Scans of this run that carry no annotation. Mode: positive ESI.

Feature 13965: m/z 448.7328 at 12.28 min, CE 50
# big peaks, >30%
70.0650 84.0807
# mid-size peaks, 10-30%
72.0808 173.1277 129.1018

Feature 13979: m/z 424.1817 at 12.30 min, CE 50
# big peaks, >30%
228.4264
# mid-size peaks, 10-30%
110.0713 228.7856 79.7874 90.0863 373.6481 63.4233

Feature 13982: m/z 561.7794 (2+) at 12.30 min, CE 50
# big peaks, >30%
228.4262
# mid-size peaks, 10-30%
228.3951 129.1024 187.1085 873.1495 337.1958 245.6827 133.1597

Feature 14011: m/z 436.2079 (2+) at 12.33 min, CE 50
# big peaks, >30%
127.0864 570.2997 228.4137 653.3354
# mid-size peaks, 10-30%
155.0822 513.2760 115.0872 717.3383 199.8617 158.0916 105.0703 304.1235 200.3661

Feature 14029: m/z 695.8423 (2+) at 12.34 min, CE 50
# big peaks, >30%
187.1081 197.1038 171.0768 936.4462 454.2307 908.4605 937.4619 155.0812 513.2368 455.2341 485.2467 300.1203 268.1293 228.4028 721.3528 357.1794
# mid-size peaks, 10-30%
669.3321 909.4654 228.4288 214.1295 1203.5682 1334.1664 211.1080 1373.8345 684.5929 691.7314 161.0335 641.3340 228.1328

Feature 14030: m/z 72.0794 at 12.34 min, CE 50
# big peaks, >30%
55.0542 72.0807
# mid-size peaks, 10-30%
57.0572

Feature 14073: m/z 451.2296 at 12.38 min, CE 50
# big peaks, >30%
70.0651
# mid-size peaks, 10-30%
112.0871 287.1339 420.2424

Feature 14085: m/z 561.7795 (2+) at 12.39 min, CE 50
# big peaks, >30%
228.4083 187.1089 669.3327 129.1029
# mid-size peaks, 10-30%
641.3388 908.4614 211.8118 166.0375

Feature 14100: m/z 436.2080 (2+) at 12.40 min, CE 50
# big peaks, >30%
228.4237 570.2983 127.0869
# mid-size peaks, 10-30%
445.7230 122.9199 116.5669 133.3665

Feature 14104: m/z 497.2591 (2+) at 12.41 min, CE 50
# big peaks, >30%
228.4262
# mid-size peaks, 10-30%
228.3949
# small peaks, <10%
180.0779 141.1024 137.7037 114.4569 114.3909

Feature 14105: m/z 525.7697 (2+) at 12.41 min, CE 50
# big peaks, >30%
228.4182 127.0868 896.4637
# mid-size peaks, 10-30%
143.0813 445.7872 783.4080 217.9087 567.8834 155.0819 165.2707 158.2127 388.0816 138.1778

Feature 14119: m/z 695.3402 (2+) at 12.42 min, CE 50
# big peaks, >30%
228.4120 187.1080 936.4586 197.1038 454.2302 171.0760 908.4555 669.3316 155.0811 300.1189 357.1768 1203.5990
# mid-size peaks, 10-30%
721.3635 357.4459 455.4388 584.3151 485.2483 909.4703 172.1097 149.8319 206.9726 1026.0449

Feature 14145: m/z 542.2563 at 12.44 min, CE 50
# big peaks, >30%
70.0650 110.0712 179.2206 535.7059 204.7876 84.0809 65.0415

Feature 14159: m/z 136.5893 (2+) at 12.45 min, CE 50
# big peaks, >30%
70.0651
# mid-size peaks, 10-30%
175.1189 60.0555
# small peaks, <10%
116.0706 228.4177

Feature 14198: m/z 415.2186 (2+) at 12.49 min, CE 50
# big peaks, >30%
228.4172 283.2120
# mid-size peaks, 10-30%
139.0868 257.1960
# small peaks, <10%
223.1445 152.5420 440.6916 428.0943 527.3066 392.3284

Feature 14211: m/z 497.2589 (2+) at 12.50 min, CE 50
# big peaks, >30%
228.4074
# mid-size peaks, 10-30%
228.4387 127.0865 706.3637 525.2396 244.1663
# small peaks, <10%
678.3717 171.0762 141.1021 621.3480 750.3604 147.1138 665.3399 143.0815 130.0871 226.1544 152.0812 153.1024 176.5515

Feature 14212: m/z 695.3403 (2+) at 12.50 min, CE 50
# big peaks, >30%
228.4120
# mid-size peaks, 10-30%
187.1080 197.1035 908.4630
# small peaks, <10%
454.2281 155.0821 936.4515 171.0757 669.3250 268.1283 357.1734 474.8636 277.1253

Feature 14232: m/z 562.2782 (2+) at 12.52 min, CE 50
# big peaks, >30%
228.4174
# mid-size peaks, 10-30%
811.4053 127.0869 754.3992 177.4570 140.8302 474.5461 141.1025 533.2377

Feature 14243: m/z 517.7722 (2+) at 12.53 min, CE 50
# big peaks, >30%
706.3625 228.4084 566.2682 308.1363 127.0874 244.1659 147.1127 155.0814 763.3825 517.7760 129.1029 228.4344 268.1405 791.3839 370.4370 141.1039 639.3466
# mid-size peaks, 10-30%
288.1704

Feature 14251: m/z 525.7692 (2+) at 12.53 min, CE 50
# big peaks, >30%
228.4172
# mid-size peaks, 10-30%
127.0850
# small peaks, <10%
337.1773 236.9552

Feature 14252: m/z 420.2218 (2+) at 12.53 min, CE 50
# big peaks, >30%
228.4106 197.1029
# mid-size peaks, 10-30%
609.3483 228.4629 111.6890

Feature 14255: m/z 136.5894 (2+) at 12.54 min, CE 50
# big peaks, >30%
70.0650
# mid-size peaks, 10-30%
175.1189 60.0556
# small peaks, <10%
116.0706

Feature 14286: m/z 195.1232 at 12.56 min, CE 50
# big peaks, >30%
70.0652 110.0713 84.0807 84.0443 98.0600 86.0964 122.0712

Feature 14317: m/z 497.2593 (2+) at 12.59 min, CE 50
# big peaks, >30%
228.4109 127.0865
# mid-size peaks, 10-30%
590.8293

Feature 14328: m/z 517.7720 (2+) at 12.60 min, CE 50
# big peaks, >30%
228.4104 566.2697 517.7753 706.3658 127.0869 308.1362 129.1024 791.3763 763.3744
# mid-size peaks, 10-30%
396.1954 171.0768 147.1132 244.1669 152.0816 143.0818 155.0817 368.2052 226.1548 251.1148 268.1417 638.9155 209.0906 460.8700 113.6182 308.2473 134.6078 263.4488 730.4949 124.9452

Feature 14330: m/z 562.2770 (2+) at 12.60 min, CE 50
# big peaks, >30%
228.4325 228.4006 127.0868 811.4103
# mid-size peaks, 10-30%
882.4345 754.3845 141.1023 548.0541 785.3064 329.5099 136.8440 380.0829

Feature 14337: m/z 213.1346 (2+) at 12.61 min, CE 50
# big peaks, >30%
110.0712
# mid-size peaks, 10-30%
86.0964 70.0650 83.0602 175.1191 93.0448 288.2026 228.4167
# small peaks, <10%
116.0704 60.0554 111.0750 69.0699

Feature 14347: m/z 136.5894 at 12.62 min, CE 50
# big peaks, >30%
70.0651
# mid-size peaks, 10-30%
60.0557 91.0544
# small peaks, <10%
116.0708

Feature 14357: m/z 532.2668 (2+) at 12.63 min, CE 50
# big peaks, >30%
228.4282 228.4462 722.3861 554.3074 228.3922 127.0868 228.3799
# mid-size peaks, 10-30%
143.0824 249.9858 809.7711 161.4142 536.5652 155.0806 171.0764 201.1588 172.5113 131.3867 220.9213 132.8594

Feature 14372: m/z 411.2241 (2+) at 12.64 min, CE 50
# big peaks, >30%
237.1231 136.0755 147.1127 130.0862
# mid-size peaks, 10-30%
129.1025 192.1023 101.0711 310.1768 174.0913 228.4107 411.2257 135.0681
# small peaks, <10%
119.0492 91.0546 193.0952 107.0496 114.2527 173.2356 89.1682 127.0861 216.0873 105.6480

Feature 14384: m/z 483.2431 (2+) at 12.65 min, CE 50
# big peaks, >30%
228.4042 228.4363
# mid-size peaks, 10-30%
653.3331 724.3696 944.5288 721.0267 695.6990 756.2549 179.4817

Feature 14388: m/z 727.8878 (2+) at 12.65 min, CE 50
# big peaks, >30%
727.8918 228.4178
# mid-size peaks, 10-30%
171.0767 687.4509 1062.4415

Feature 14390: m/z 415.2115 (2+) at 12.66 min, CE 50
# big peaks, >30%
228.4228
# mid-size peaks, 10-30%
127.0874 700.6387 116.0708 98.4909 122.9471 218.9113 179.0532 397.9003 601.5483
# small peaks, <10%
92.9277 467.7259 94.5807

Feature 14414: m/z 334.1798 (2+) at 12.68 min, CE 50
# big peaks, >30%
228.4071 127.0862
# mid-size peaks, 10-30%
513.2792 228.4387 86.0601 84.0805 155.0817 171.0762 175.1189
# small peaks, <10%
496.2562 599.7449 107.3269 75.7451 136.6772 261.3670 212.7972

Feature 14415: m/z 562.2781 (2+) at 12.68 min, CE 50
# big peaks, >30%
228.4174
# mid-size peaks, 10-30%
127.0867 811.4008 376.9111 118.6488

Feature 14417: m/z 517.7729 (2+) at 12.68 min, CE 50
# big peaks, >30%
228.4099
# mid-size peaks, 10-30%
129.1026 127.0873 791.3871 566.2603 818.2933 639.3485 190.6120 525.9007 344.5502 961.4481

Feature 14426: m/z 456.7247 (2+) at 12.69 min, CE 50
# big peaks, >30%
228.4070 187.1084
# mid-size peaks, 10-30%
228.4382 129.1026 234.0186 229.9065

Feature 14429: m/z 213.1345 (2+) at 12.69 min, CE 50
# big peaks, >30%
110.0712
# mid-size peaks, 10-30%
86.0963 83.0603 175.1189 70.0650 288.2029 93.0447
# small peaks, <10%
60.0555 116.0706 158.0920

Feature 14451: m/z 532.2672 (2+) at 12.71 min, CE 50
# big peaks, >30%
228.4051 127.0868 554.3109 722.3917 228.4356 625.3485 169.0968 127.0504 155.0807
# mid-size peaks, 10-30%
158.0925 779.4136 115.0864 226.1190 143.0820 141.1023 139.8855 152.6118 197.1214 112.5368

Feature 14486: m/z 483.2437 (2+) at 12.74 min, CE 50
# big peaks, >30%
228.4172 653.3319 724.3750 189.0883
# mid-size peaks, 10-30%
127.0864 286.1422 155.0828 110.0714 164.6728

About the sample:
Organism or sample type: Escherichia coli
Acquired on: Thermo Orbitrap Exploris 240
Strain: clinical isolate
Material: culture supernatant
Dose: 4x MIC
Time: 4 h
Title: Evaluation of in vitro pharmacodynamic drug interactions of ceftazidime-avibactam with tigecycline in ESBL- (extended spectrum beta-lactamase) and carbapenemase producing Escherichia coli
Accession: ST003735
